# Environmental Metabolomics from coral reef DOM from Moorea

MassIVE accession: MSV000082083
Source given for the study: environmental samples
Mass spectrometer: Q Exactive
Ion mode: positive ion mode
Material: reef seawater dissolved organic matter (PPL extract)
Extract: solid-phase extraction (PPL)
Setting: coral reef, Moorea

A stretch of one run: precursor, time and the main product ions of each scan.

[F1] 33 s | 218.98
116.9884 / 6
134.9990 / 18
144.9835 / 3
153.0096 / 5
162.9940 / 18
172.9783 / 17
182.9618 / 5
190.9890 / 100
200.9732 / 88

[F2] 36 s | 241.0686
80.9482 / 20
82.9453 / 34
83.0104 / 1
124.8975 / 1
159.0657 / 34
164.9205 / 6
180.8948 / 5
181.0475 / 100
199.9264 / 1
241.0687 / 86

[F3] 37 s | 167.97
82.9451 / 20
84.9600 / 100
85.9630 / 16
102.9704 / 18
120.9804 / 4
121.9942 / 6
126.0552 / 7
144.9998 / 5
145.0096 / 27
145.0348 / 16
148.0948 / 3
163.0202 / 7

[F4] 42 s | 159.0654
76.9282 / 3
76.9639 / 1
99.0440 / 2
99.9799 / 12
113.0597 / 1
114.0552 / 2
117.0548 / 3
117.9906 / 100
136.0012 / 79
141.0066 / 6
154.0118 / 2
159.0656 / 14

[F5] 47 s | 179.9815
80.9482 / 1
82.0140 / 20
84.9596 / 1
100.0244 / 100
105.0338 / 1
116.9998 / 1
118.0350 / 28
123.0405 / 1
134.0298 / 1
138.0546 / 1
139.0356 / 1
156.9651 / 3
156.9770 / 1
157.0179 / 5
157.0461 / 1
162.0545 / 1
162.0901 / 1
174.9755 / 6
179.9813 / 53

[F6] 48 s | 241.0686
81.0701 / 1
84.9598 / 2
95.0855 / 1
97.0647 / 1
107.0856 / 1
109.1013 / 1
125.0598 / 1
135.0802 / 3
142.9387 / 100
159.0653 / 14
163.0760 / 1
164.9206 / 3
176.9353 / 1
177.1277 / 1
180.8949 / 4
181.0473 / 46
181.0861 / 2
195.1014 / 2
200.2002 / 2
209.0595 / 4
222.9204 / 2
241.0684 / 42

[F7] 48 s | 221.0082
82.0140 / 13
100.0244 / 44
105.0701 / 1
118.0350 / 14
136.0455 / 1
161.0958 / 1
161.9702 / 2
175.0753 / 1
179.9813 / 100
193.1593 / 1
197.9919 / 91
202.9973 / 8
216.0023 / 2
221.0081 / 4

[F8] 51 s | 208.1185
82.0653 / 4
84.9599 / 28
87.0442 / 4
88.0759 / 55
98.0600 / 3
102.9704 / 7
104.0707 / 100
112.0758 / 8
116.0708 / 99
125.9858 / 3
128.0193 / 3
130.0863 / 8
142.0865 / 23
143.9968 / 9
144.0656 / 10
148.0970 / 77
151.0754 / 3
166.9966 / 7
172.0976 / 4
184.9697 / 9
190.1078 / 12
208.1182 / 83

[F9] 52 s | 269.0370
80.9481 / 45
82.9451 / 2
93.0698 / 2
97.0286 / 72
101.0601 / 3
105.0697 / 2
109.0647 / 3
110.0716 / 4
121.0652 / 3
121.1015 / 3
136.0015 / 2
142.9380 / 3
147.0437 / 2
149.0960 / 3
149.1331 / 3
150.8824 / 2
164.9207 / 100
177.0913 / 3
195.0004 / 7
237.0106 / 9
258.9287 / 3
269.0368 / 43

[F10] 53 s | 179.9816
82.0140 / 19
84.9598 / 5
85.0283 / 5
100.0244 / 100
105.0335 / 2
110.0605 / 2
118.0349 / 31
120.0806 / 1
121.0651 / 1
123.0410 / 2
127.0387 / 2
134.0297 / 2
134.0961 / 2
152.0706 / 2
156.9971 / 2
157.0464 / 3
161.1832 / 1
174.9758 / 5
179.9812 / 49

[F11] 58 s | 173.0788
85.0649 / 1
86.0967 / 3
90.9034 / 13
95.0856 / 1
99.0035 / 2
105.9349 / 1
108.9141 / 2
109.1012 / 1
113.0233 / 1
113.0596 / 1
122.0194 / 11
123.9455 / 1
127.0753 / 1
128.9509 / 3
131.9301 / 12
132.0040 / 4
132.1022 / 1
146.9615 / 2
149.9406 / 32
150.0147 / 16
167.9514 / 2
173.0788 / 100

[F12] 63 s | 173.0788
81.0701 / 1
85.0650 / 1
90.9034 / 15
95.0489 / 1
95.0855 / 2
99.0033 / 2
99.0440 / 1
108.9141 / 3
109.1013 / 1
113.0596 / 2
122.0194 / 14
127.0752 / 1
128.9509 / 2
131.9299 / 15
132.0038 / 4
145.0351 / 1
149.9406 / 40
150.0145 / 21
155.0710 / 1
167.9504 / 2
173.0787 / 100

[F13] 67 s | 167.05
84.9599 / 100
102.9704 / 20
107.0258 / 47
107.0856 / 1
120.9810 / 8
125.0713 / 1
125.9863 / 3
135.0207 / 57
143.9970 / 5

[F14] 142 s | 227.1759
79.0543 / 1
83.0856 / 1
93.0699 / 1
95.0854 / 2
96.0809 / 19
97.0649 / 2
100.1122 / 26
107.0856 / 3
113.1075 / 3
114.0915 / 12
121.0650 / 2
121.1012 / 2
125.0959 / 1
149.0603 / 1
153.0548 / 1
153.0912 / 3
163.0756 / 2
163.1484 / 1
165.0889 / 1
167.0702 / 2
209.1657 / 29
227.1759 / 100

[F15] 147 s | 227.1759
79.0544 / 2
83.0856 / 2
93.0699 / 1
95.0852 / 1
96.0808 / 18
97.0649 / 2
100.1121 / 21
107.0855 / 2
113.1076 / 3
114.0915 / 11
121.1012 / 2
126.0545 / 1
149.0963 / 1
153.0907 / 2
163.0751 / 2
165.0882 / 1
167.0700 / 2
167.1065 / 1
181.0860 / 2
209.0810 / 2
209.1656 / 25
227.1758 / 100

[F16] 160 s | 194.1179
107.0492 / 4
134.0964 / 1
135.0442 / 57
136.0871 / 1
141.9705 / 1
148.0755 / 1
149.0598 / 2
162.0552 / 1
162.0914 / 6
166.0862 / 1
170.9725 / 1
176.0707 / 2
176.1072 / 2
177.1136 / 1
194.1178 / 100

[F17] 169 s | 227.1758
83.0858 / 4
100.1122 / 100
117.1389 / 2
139.0864 / 2
151.0729 / 9
165.0886 / 5
209.1652 / 29
227.1758 / 42

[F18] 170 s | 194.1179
107.0492 / 4
130.0166 / 1
135.0442 / 50
136.0755 / 1
141.9705 / 2
148.0753 / 1
149.0599 / 1
152.0704 / 1
153.0544 / 1
162.0915 / 1
170.9723 / 1
176.0702 / 2
176.1066 / 1
194.1178 / 100

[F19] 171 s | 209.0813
84.9599 / 8
93.0699 / 3
107.0491 / 3
107.0855 / 3
111.0442 / 33
111.0805 / 6
121.0650 / 5
123.0804 / 3
135.0804 / 9
137.0234 / 3
139.0755 / 37
143.9972 / 3
149.0601 / 7
149.0961 / 3
151.0390 / 4
163.0754 / 12
164.1069 / 3
167.0704 / 12
177.0545 / 4
181.0860 / 33
191.0698 / 13
209.0807 / 100

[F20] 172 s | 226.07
84.9600 / 5
120.0444 / 4
143.9970 / 2
148.0391 / 1
149.0364 / 3
152.0703 / 1
161.9701 / 1
162.0072 / 4
166.0862 / 1
176.0344 / 15
184.0239 / 2
184.9701 / 1
194.0450 / 81
203.0229 / 2
208.0599 / 7
208.0966 / 1
226.0714 / 100

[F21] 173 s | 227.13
83.0857 / 4
100.1122 / 100
117.1388 / 1
139.0867 / 2
151.0729 / 28
165.0885 / 16
195.0485 / 1
195.0990 / 2
197.1147 / 2
209.1652 / 33

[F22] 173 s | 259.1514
129.0182 / 3
151.0729 / 32
165.0886 / 100
195.0991 / 51
197.1147 / 2
227.1255 / 15

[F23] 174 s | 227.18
83.0857 / 4
84.0559 / 2
93.0700 / 2
100.1122 / 100
107.0854 / 2
117.1389 / 2
121.0651 / 1
121.1013 / 2
139.0870 / 2
151.0729 / 77
153.0909 / 2
163.0757 / 2
165.0886 / 41
167.0707 / 2
181.0862 / 2
195.0995 / 6
197.1143 / 4
209.0808 / 2
209.1656 / 34

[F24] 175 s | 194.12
107.0492 / 5
134.0595 / 1
135.0441 / 53
141.9695 / 1
148.0752 / 1
149.0605 / 1
162.0552 / 1
162.0904 / 2
166.0870 / 1
170.9736 / 1
176.0708 / 2
176.1072 / 1
194.1177 / 100

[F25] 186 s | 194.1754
107.0492 / 7
120.0892 / 1
135.0442 / 100
141.9701 / 2
148.0756 / 3
149.0607 / 1
176.0708 / 4
176.1082 / 1

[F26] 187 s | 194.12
107.0493 / 5
130.0177 / 1
134.0603 / 1
134.0962 / 1
135.0442 / 54
141.9712 / 2
148.0754 / 2
149.0602 / 1
152.0706 / 1
170.9723 / 1
176.0708 / 3
176.1071 / 1
194.1178 / 100

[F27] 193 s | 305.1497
129.0183 / 8
185.0809 / 3
202.1104 / 1
245.1288 / 45
255.1135 / 6
258.1000 / 3
273.1235 / 100
305.1491 / 37

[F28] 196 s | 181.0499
79.0546 / 3
93.0336 / 8
93.0702 / 3
95.0493 / 4
97.0649 / 3
107.0493 / 2
107.0856 / 3
111.0444 / 2
111.9683 / 3
121.0286 / 29
121.0649 / 4
121.1012 / 2
122.0684 / 5
125.0600 / 5
135.0445 / 3
135.0812 / 3
138.0314 / 2
139.0752 / 2
149.0236 / 100
151.0392 / 2
163.0753 / 2
181.0497 / 72

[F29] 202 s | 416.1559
215.1071 / 23
243.1033 / 18
245.1172 / 20
247.0966 / 19
261.1117 / 17
271.0961 / 31
273.1114 / 20
289.1067 / 42
299.0911 / 23
307.1183 / 21
317.1018 / 65
317.1388 / 30
335.1126 / 73
335.1492 / 17
345.0970 / 37
345.1342 / 25
353.1241 / 41
363.1075 / 76
363.1456 / 30
381.1167 / 100
381.1568 / 23
399.1273 / 39

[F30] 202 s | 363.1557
229.0984 / 7
230.1055 / 4
257.0926 / 7
271.1062 / 2
281.0915 / 3
299.1008 / 4
303.1341 / 33
331.1291 / 100
345.1389 / 4
363.1562 / 47

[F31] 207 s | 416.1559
173.0963 / 12
227.1073 / 12
243.1017 / 12
261.1130 / 12
271.0972 / 38
273.1121 / 18
289.1067 / 41
299.0910 / 19
307.1165 / 25
317.1021 / 62
317.1383 / 25
321.0969 / 19
335.1127 / 70
335.1478 / 14
345.0971 / 30
345.1336 / 21
353.1228 / 42
363.1070 / 70
363.1454 / 48
381.1179 / 100
381.1566 / 25
399.1280 / 23

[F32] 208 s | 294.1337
188.1071 / 1
202.0860 / 2
202.1221 / 3
216.1020 / 1
230.1178 / 18
234.0391 / 2
248.1275 / 12
258.1125 / 3
276.1227 / 100
294.1325 / 58

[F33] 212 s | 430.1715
241.1227 / 21
243.1014 / 20
257.1174 / 26
259.1329 / 26
285.1120 / 27
287.1284 / 23
289.1071 / 26
303.1225 / 38
313.1072 / 24
331.0801 / 19
331.1176 / 79
349.0915 / 29
349.1286 / 82
353.1230 / 20
359.1129 / 47
367.1394 / 38
377.0856 / 19
377.1234 / 89
377.1613 / 18
395.0946 / 21
395.1352 / 100
413.1445 / 38

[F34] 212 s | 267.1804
81.0701 / 14
87.0442 / 4
89.0599 / 100
95.0860 / 4
99.0807 / 47
119.0857 / 3
121.0651 / 3
133.0861 / 83
147.0807 / 8
151.0969 / 28
161.0963 / 8
175.0751 / 7
189.0911 / 4
193.0854 / 3
203.0705 / 3
203.1067 / 7
207.1009 / 3
209.0794 / 3
221.0814 / 9
231.1012 / 4
249.1701 / 9
267.1779 / 39

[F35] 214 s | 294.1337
188.1068 / 1
202.1232 / 3
230.1178 / 14
247.0835 / 4
248.0913 / 5
248.1279 / 10
258.1125 / 2
276.1230 / 100
294.1330 / 80

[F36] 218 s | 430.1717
243.1015 / 19
257.1173 / 24
275.1288 / 22
285.1116 / 39
287.1281 / 23
289.1080 / 26
303.1234 / 43
313.1071 / 25
321.1336 / 22
331.1176 / 77
331.1546 / 20
335.1120 / 18
349.0909 / 22
349.1288 / 65
353.1238 / 19
359.1127 / 40
359.1503 / 18
367.1392 / 36
377.0856 / 22
377.1234 / 100
395.1341 / 98
413.1450 / 30

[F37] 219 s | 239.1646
83.0856 / 6
93.0699 / 5
95.0854 / 5
107.0856 / 7
109.1011 / 6
119.0855 / 7
121.1013 / 22
133.1010 / 10
135.1168 / 8
137.0965 / 6
147.1171 / 19
163.0750 / 5
175.1117 / 6
175.1483 / 5
179.0702 / 5
193.0854 / 7
193.1218 / 6
193.1590 / 10
221.0811 / 5
221.1174 / 7
221.1539 / 7
239.1642 / 100

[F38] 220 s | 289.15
143.0871 / 1
163.0731 / 11
165.0909 / 2
177.0908 / 1
195.1005 / 3
214.1110 / 3
225.1108 / 3
229.1347 / 8
242.1057 / 3
243.1391 / 2
257.1287 / 100
271.1087 / 5

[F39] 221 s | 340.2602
79.0545 / 1
96.0809 / 23
97.0648 / 1
113.1074 / 12
114.0915 / 25
208.1809 / 2
209.1651 / 55
226.1917 / 7
227.1756 / 24
228.1596 / 2
322.2491 / 100
340.2600 / 85

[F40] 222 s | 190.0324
91.0543 / 2
109.0108 / 21
120.0806 / 3
130.0654 / 1
135.0266 / 11
135.9978 / 6
137.0057 / 100
147.0271 / 1
149.0236 / 3
157.0532 / 1
162.0014 / 2
162.0374 / 30
163.0217 / 5
172.0219 / 10
190.0325 / 42

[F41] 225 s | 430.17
215.1072 / 20
259.1340 / 18
271.0969 / 18
275.1282 / 18
285.1117 / 31
289.1062 / 28
303.1234 / 40
313.1064 / 25
313.1428 / 19
321.1332 / 21
331.1179 / 59
335.1128 / 22
349.0910 / 19
349.1285 / 67
353.1242 / 18
359.1125 / 41
359.1516 / 17
367.1402 / 27
377.1214 / 75
377.1605 / 22
395.1350 / 100
413.1470 / 33

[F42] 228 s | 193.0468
88.0217 / 100
122.0094 / 66
176.0201 / 19

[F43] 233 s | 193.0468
88.0217 / 100
122.0094 / 70
176.0201 / 20

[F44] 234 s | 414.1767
215.1067 / 22
245.1175 / 22
255.1023 / 22
269.1174 / 42
271.1329 / 22
273.1112 / 35
287.1276 / 48
297.1118 / 22
305.1015 / 33
315.0873 / 23
315.1228 / 58
333.0962 / 30
333.1333 / 77
343.1173 / 34
351.1075 / 37
351.1447 / 33
361.0916 / 26
361.1285 / 87
379.0948 / 55
379.1415 / 100
397.1107 / 30
397.1551 / 55

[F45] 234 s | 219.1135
130.0652 / 2
132.0447 / 3
132.0808 / 5
145.1014 / 2
159.0919 / 66
160.0759 / 100
173.1328 / 2
177.1025 / 37
201.1027 / 17
201.1387 / 2
219.1149 / 12

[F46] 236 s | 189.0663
79.0543 / 3
83.0494 / 1
87.0442 / 14
88.9526 / 1
93.0698 / 1
101.0598 / 6
106.0652 / 18
119.0365 / 2
120.0447 / 1
129.0911 / 3
130.0290 / 1
132.0443 / 3
133.0764 / 4
134.0602 / 12
137.0471 / 8
143.0859 / 1
159.0553 / 2
161.0595 / 1
161.0715 / 4
161.0968 / 3
172.0394 / 3
189.0661 / 100

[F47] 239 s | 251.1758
93.0703 / 1
105.0701 / 1
121.0648 / 1
145.1002 / 1
159.0806 / 1
159.1172 / 1
161.0959 / 1
163.0763 / 1
163.1112 / 1
163.1232 / 2
164.1311 / 3
177.0910 / 2
177.1272 / 1
187.1120 / 1
191.1063 / 2
205.0857 / 2
205.1228 / 2
205.1702 / 17
233.0940 / 2
233.1177 / 2
233.1653 / 70
251.1757 / 100

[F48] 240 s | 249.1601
99.0442 / 19
119.0860 / 1
121.0647 / 1
133.1016 / 1
147.0809 / 1
157.1017 / 1
159.1173 / 1
161.0966 / 3
175.1120 / 1
188.1312 / 4
189.0913 / 2
189.1272 / 3
203.0709 / 1
203.1069 / 2
203.1546 / 8
204.1386 / 8
216.1259 / 5
231.0649 / 1
231.1019 / 3
231.1496 / 89
232.1331 / 5
249.1601 / 100

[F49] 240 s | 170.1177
79.0545 / 40
81.0701 / 14
83.0495 / 4
83.0858 / 59
86.0602 / 12
91.0544 / 4
93.0700 / 21
97.1013 / 100
100.0757 / 7
100.1122 / 12
107.0857 / 93
109.1013 / 11
111.0806 / 6
117.0697 / 4
124.1123 / 50
125.0963 / 93
128.9511 / 5
135.0805 / 43
142.1229 / 29
152.1071 / 12
153.0912 / 19
170.1178 / 64

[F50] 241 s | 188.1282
79.0544 / 8
81.0701 / 3
83.0857 / 12
86.0602 / 2
93.0700 / 5
97.1013 / 28
100.0758 / 1
100.1122 / 2
107.0856 / 32
109.1013 / 3
111.0805 / 1
117.0699 / 1
124.1122 / 15
125.0962 / 40
135.0805 / 27
142.1228 / 21
152.1071 / 11
153.0911 / 20
170.1177 / 100
171.1016 / 3

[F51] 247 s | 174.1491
79.0545 / 11
81.0701 / 41
83.0494 / 13
86.0601 / 11
93.0700 / 39
95.0856 / 22
97.0649 / 27
97.1013 / 51
100.0757 / 16
100.1122 / 3
101.0596 / 1
111.1170 / 18
114.0915 / 4
114.1277 / 6
118.0654 / 2
121.1013 / 66
132.0657 / 2
132.0809 / 4
139.1118 / 100
156.1386 / 20
157.1229 / 4
174.1497 / 3

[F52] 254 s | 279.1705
86.0966 / 100
120.0809 / 11
133.1015 / 1
149.0237 / 7
159.0807 / 3
159.1174 / 1
166.0864 / 13
173.0966 / 3
177.0919 / 2
187.1115 / 1
205.1230 / 1
215.1077 / 2
219.1017 / 1
261.1145 / 2
279.1681 / 10

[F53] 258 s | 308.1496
167.0708 / 1
188.1079 / 2
202.0867 / 1
202.1235 / 3
230.1178 / 28
248.1296 / 1
258.1129 / 6
262.1443 / 12
276.1232 / 11
285.0702 / 5
290.1388 / 100
308.1492 / 64

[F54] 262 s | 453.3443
96.0809 / 13
113.1075 / 8
114.0915 / 36
115.0756 / 1
208.1810 / 3
209.1652 / 41
210.1494 / 2
226.1918 / 12
227.1759 / 6
228.1598 / 11
321.2646 / 3
322.2492 / 41
339.2757 / 4
340.2602 / 6
417.3219 / 1
435.3337 / 72
453.3443 / 100

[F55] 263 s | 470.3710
96.0809 / 6
113.1072 / 3
114.0916 / 14
208.1817 / 2
209.1652 / 19
226.1922 / 7
227.1759 / 3
228.1598 / 6
322.2491 / 23
339.2772 / 1
340.2595 / 4
343.1551 / 2
371.1515 / 2
389.1620 / 2
417.1563 / 2
435.1650 / 4
435.3337 / 51
453.3443 / 100

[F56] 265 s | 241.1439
85.0287 / 17
93.0700 / 6
101.0235 / 87
107.0857 / 14
109.0651 / 12
121.0650 / 10
121.1014 / 16
123.0810 / 8
123.1171 / 37
125.0963 / 6
139.1121 / 10
149.0598 / 6
149.0968 / 6
165.0912 / 24
167.0708 / 8
167.1070 / 5
181.0866 / 8
181.1210 / 8
205.1226 / 7
223.0968 / 7
223.1333 / 100
241.1435 / 50

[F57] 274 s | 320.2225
79.0545 / 2
81.0702 / 5
88.0393 / 3
93.0702 / 5
95.0857 / 4
96.0808 / 4
105.0701 / 5
107.0856 / 4
109.1013 / 3
110.0966 / 11
119.0858 / 3
123.0803 / 1
133.1009 / 3
136.1120 / 4
145.1015 / 3
152.1071 / 4
242.1906 / 9
260.2011 / 24
278.2117 / 25
284.2025 / 2
302.2113 / 7
320.2223 / 100

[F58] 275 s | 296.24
89.0599 / 4
115.0752 / 3
117.0550 / 4
117.0912 / 95
135.1018 / 4
161.0965 / 2
163.1121 / 2
175.1333 / 21
193.1432 / 3
222.1489 / 8
233.1752 / 7
250.1149 / 3
250.1439 / 4
251.1857 / 100
251.2123 / 3
261.1132 / 3
264.0882 / 3
278.1024 / 9
278.1378 / 9
278.1745 / 3
279.1241 / 4
296.2398 / 15

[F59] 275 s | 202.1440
79.0544 / 2
81.0700 / 2
93.0701 / 3
95.0855 / 2
105.0700 / 4
107.0857 / 28
109.0649 / 10
111.0442 / 1
121.1014 / 13
125.0960 / 1
131.0858 / 3
139.1118 / 6
149.0964 / 37
167.1069 / 100
185.1176 / 13

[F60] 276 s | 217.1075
83.0494 / 16
83.0858 / 3
85.0651 / 3
87.0441 / 2
89.0234 / 2
89.0599 / 11
101.0599 / 15
111.0442 / 69
111.0805 / 2
113.0593 / 3
127.0755 / 5
129.0548 / 22
147.0653 / 2
147.0804 / 2
155.0705 / 100
161.0596 / 2
171.1174 / 2
173.0812 / 99
175.0754 / 4
199.0966 / 11
217.1073 / 72
